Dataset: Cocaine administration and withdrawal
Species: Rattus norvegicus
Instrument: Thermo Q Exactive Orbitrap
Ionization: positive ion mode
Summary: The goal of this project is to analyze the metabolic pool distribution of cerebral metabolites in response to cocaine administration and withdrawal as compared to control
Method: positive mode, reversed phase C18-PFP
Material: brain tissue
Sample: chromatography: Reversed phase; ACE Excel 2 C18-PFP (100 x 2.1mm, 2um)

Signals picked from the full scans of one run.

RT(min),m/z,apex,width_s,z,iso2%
3.54,287.1,2.8e4,5,-,-
3.54,668.6,2.7e4,1,-,-
3.55,343.2,8.3e4,2,-,-
3.55,208.0,4.8e4,4,-,-
3.55,344.3,3.4e4,3,-,-
3.56,306.2,5.3e4,3,1,24
3.56,760.1,2.9e4,4,-,-
3.56,746.1,2.6e4,2,-,-
3.56,807.0,8.0e4,3,-,-
3.56,765.2,5.8e4,4,1,-
3.56,839.1,4.7e4,3,-,-
3.56,807.6,3.8e4,2,-,-
3.56,737.7,3.5e4,2,-,-
3.56,859.6,2.8e4,5,-,-
3.56,369.3,2.8e4,3,-,-
3.56,887.8,2.6e4,4,-,-
3.57,831.9,9.4e4,3,-,-
3.57,688.4,4.7e4,3,-,-
3.57,693.6,4.7e4,3,1,-
3.57,689.1,4.0e4,4,-,-
3.57,936.1,3.9e4,3,-,-
3.57,868.9,3.6e4,3,1,-
3.57,372.2,3.6e4,3,-,-
3.57,839.7,3.5e4,3,-,-
3.57,841.1,3.3e4,3,-,-
3.57,931.9,3.1e4,5,-,-
3.57,468.1,2.7e4,3,-,-
3.57,903.2,2.7e4,10,1,-
3.58,185.3,1.1e5,12,-,-
3.58,691.4,8.6e4,3,-,-
3.58,381.9,5.7e4,4,-,-
3.58,840.9,4.9e4,3,1,-
3.58,892.3,4.6e4,5,1,-
3.58,920.8,4.4e4,3,1,-
3.58,693.2,3.9e4,2,1,-
3.58,304.2,3.8e4,4,-,-
3.58,894.1,3.5e4,3,-,-
3.58,852.5,3.4e4,3,-,-
3.58,934.7,3.3e4,3,-,-
3.58,871.7,3.2e4,3,1,-
3.58,869.4,2.8e4,4,-,-
3.58,80.3,2.8e4,13,-,-
3.58,904.9,2.7e4,2,-,-
3.59,861.2,1.1e5,3,1,-
3.59,690.9,1.0e5,3,-,-
3.59,370.8,9.6e4,2,-,-
3.59,745.6,8.8e4,3,1,17
3.59,740.4,8.6e4,2,1,21
3.59,812.7,4.4e4,2,-,-
3.59,174.2,4.2e4,49,-,-
3.59,362.2,3.8e4,2,-,-
3.59,876.0,3.0e4,3,-,-
3.59,840.1,2.9e4,4,-,-
3.59,959.8,2.9e4,1,-,-
3.59,924.6,2.8e4,6,1,-
3.59,973.5,2.8e4,3,-,-
3.59,836.9,2.7e4,5,-,-
3.59,813.1,9.5e4,3,-,-
3.59,95.0,5.0e4,2,-,-
3.59,920.4,4.4e4,3,1,-
3.59,823.7,4.1e4,3,-,-
3.59,377.2,4.0e4,2,1,-
3.59,438.3,4.0e4,3,-,-
3.59,891.2,3.8e4,3,-,-
3.59,932.9,2.9e4,4,1,-
3.59,928.1,2.7e4,3,-,-
3.59,854.7,2.7e4,6,1,-
3.60,913.9,5.3e4,5,1,-
3.60,162.1,4.9e4,18,-,-
3.60,682.8,4.3e4,2,1,-
3.60,891.8,3.6e4,3,1,-
3.60,421.4,2.8e4,2,-,-
3.61,905.5,4.8e4,5,-,-
3.61,897.0,4.2e4,3,-,-
3.61,906.1,3.8e4,9,-,-
3.61,818.2,2.6e4,3,-,-
3.61,817.5,2.6e4,3,-,-
3.62,273.2,4.2e4,6,-,-
3.62,251.1,3.3e4,10,-,-
3.63,352.3,8.3e4,2,1,-
3.63,518.3,4.7e4,4,-,-
3.63,235.2,4.6e4,2,-,-
3.63,268.1,3.5e4,7,-,-
3.64,738.5,3.6e4,3,-,-
3.64,345.2,3.5e4,3,-,-
3.64,751.3,3.2e4,4,-,-
3.64,294.0,3.0e4,7,-,-
3.64,938.6,2.8e4,5,-,-
3.64,928.6,2.7e4,8,-,-
3.64,748.0,2.6e4,5,-,-
3.64,949.4,2.6e4,2,-,-
3.64,394.3,3.6e4,3,-,-
3.64,393.4,3.3e4,2,-,-
3.64,121.1,3.2e4,11,-,-
3.64,384.4,3.2e4,5,-,-
3.64,158.2,3.2e4,6,-,-
3.64,953.1,3.1e4,6,-,-
3.65,401.9,9.2e4,2,-,-
3.65,403.9,5.7e4,2,-,-
3.65,669.3,4.3e4,4,-,-
